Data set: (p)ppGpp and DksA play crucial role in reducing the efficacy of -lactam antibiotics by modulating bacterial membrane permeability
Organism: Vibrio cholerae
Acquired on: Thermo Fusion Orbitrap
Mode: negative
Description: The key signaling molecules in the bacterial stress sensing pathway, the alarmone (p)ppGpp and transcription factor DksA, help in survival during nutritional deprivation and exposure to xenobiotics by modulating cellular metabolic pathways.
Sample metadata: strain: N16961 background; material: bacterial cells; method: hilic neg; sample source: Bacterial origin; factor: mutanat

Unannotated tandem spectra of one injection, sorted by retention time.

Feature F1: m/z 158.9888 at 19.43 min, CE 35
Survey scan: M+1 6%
ProductMz, Height
59.0135, 9999
60.0167, 405

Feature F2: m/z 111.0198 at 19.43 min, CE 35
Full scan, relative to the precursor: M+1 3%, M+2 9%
ProductMz, Height
53.3798, 3527
60.4721, 4113
62.3354, 4043
76.2364, 3811
90.9242, 3496
94.5824, 3576
109.4777, 3969
111.0193, 9999

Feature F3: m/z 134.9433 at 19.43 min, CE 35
ProductMz, Height
59.0134, 9999
62.9485, 4291
99.9254, 5969

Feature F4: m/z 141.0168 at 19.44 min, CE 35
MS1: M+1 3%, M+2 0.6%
ProductMz, Height
59.0135, 9999

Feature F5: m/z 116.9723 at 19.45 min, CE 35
ProductMz, Height
56.9271, 3081
59.0133, 9999
73.0292, 3464
99.9253, 4582

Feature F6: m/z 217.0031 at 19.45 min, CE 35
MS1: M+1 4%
ProductMz, Height
59.0135, 9999
174.9918, 2386
179.9684, 1084
207.0841, 1199

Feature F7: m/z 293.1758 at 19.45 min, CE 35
ProductMz, Height
96.9597, 8979
104.0401, 845
145.8583, 1017
147.0188, 986
152.8704, 1047
220.1462, 2394
221.1545, 5273
236.1050, 4108
293.1790, 9999

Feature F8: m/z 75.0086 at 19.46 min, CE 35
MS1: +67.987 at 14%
ProductMz, Height
51.4806, 5073
52.3176, 5092
75.0083, 9999

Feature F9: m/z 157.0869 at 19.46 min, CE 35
ProductMz, Height
59.0135, 9999

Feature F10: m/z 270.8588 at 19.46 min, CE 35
ProductMz, Height
59.0135, 9999
62.9615, 6164
62.9745, 5789
66.0981, 5136
150.0656, 6325
226.7964, 5227

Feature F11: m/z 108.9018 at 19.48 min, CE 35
ProductMz, Height
61.2550, 9999
63.8304, 7782
93.2373, 9862
93.2646, 9960
96.6655, 7934

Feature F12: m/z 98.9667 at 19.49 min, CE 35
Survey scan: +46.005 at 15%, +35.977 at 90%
ProductMz, Height
52.9941, 2074
54.9487, 2174
55.9249, 2566
59.0134, 4060
60.9926, 9999
83.9294, 2651

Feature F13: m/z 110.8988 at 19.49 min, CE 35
ProductMz, Height
50.9826, 7831
70.0327, 8746
102.1098, 9999

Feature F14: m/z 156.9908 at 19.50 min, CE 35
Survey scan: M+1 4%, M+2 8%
ProductMz, Height
59.0135, 9999

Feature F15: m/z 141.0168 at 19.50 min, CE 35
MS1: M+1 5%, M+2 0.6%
ProductMz, Height
59.0135, 9999

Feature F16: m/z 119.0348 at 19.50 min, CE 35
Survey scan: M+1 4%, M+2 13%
ProductMz, Height
59.0135, 9999

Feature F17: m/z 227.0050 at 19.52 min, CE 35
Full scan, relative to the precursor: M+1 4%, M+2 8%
ProductMz, Height
59.0135, 9999
148.9726, 1297
166.9834, 2301

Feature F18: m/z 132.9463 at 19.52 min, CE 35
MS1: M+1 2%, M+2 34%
ProductMz, Height
59.0135, 9999
86.1826, 1855
91.2634, 1584
109.7267, 1532
113.4013, 1616
118.1777, 1730
127.4131, 1836

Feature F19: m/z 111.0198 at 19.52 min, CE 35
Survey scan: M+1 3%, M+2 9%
ProductMz, Height
51.0370, 4760
55.0025, 3974
58.9356, 5102
68.9149, 4455
96.1109, 4443
111.0194, 9999

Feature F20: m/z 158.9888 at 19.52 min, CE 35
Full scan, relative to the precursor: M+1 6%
ProductMz, Height
59.0135, 9999
61.0176, 453

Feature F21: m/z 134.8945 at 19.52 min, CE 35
ProductMz, Height
59.0133, 7402
90.0984, 2438
107.0359, 2457
126.0577, 2788
134.8942, 9999

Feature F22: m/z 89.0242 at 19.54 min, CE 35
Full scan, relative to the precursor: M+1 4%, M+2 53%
ProductMz, Height
62.8838, 4392
67.0117, 4372
67.0200, 4995
67.8870, 5097
89.0238, 9999

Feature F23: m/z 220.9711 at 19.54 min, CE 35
ProductMz, Height
59.0134, 6078
60.0307, 4902
101.0488, 4255
108.8492, 5463
166.9832, 9999

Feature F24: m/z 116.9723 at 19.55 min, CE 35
ProductMz, Height
59.0135, 9999
99.9252, 6376
108.1123, 4638

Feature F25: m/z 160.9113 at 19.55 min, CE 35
ProductMz, Height
59.0133, 9999
60.9926, 3474
61.9878, 3413
64.9884, 3127
68.9679, 3374
97.8670, 3337
153.0614, 3637
160.9106, 3674

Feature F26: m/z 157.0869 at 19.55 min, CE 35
ProductMz, Height
59.0135, 9999

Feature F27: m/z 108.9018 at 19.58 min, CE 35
ProductMz, Height
51.7999, 8974
57.0336, 8945
75.8369, 9999
79.6866, 9796
83.8170, 9008
101.4392, 8696

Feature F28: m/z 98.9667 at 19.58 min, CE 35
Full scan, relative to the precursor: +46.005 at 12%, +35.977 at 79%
ProductMz, Height
50.3858, 2146
59.0134, 3952
60.9926, 9999
70.3502, 1910
72.2691, 2048
74.0821, 2242
74.2366, 1947
74.5234, 2191
75.3710, 1836
77.2604, 1952
78.5605, 2347
82.3688, 2038
97.1955, 2384

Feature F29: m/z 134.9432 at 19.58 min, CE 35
ProductMz, Height
50.0712, 2655
59.0134, 9999
79.9688, 2969
91.0910, 2987
99.9252, 5339
127.9602, 2862

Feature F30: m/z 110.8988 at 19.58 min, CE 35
ProductMz, Height
52.5532, 8391
63.0068, 8302
67.8959, 9001
74.6582, 9999
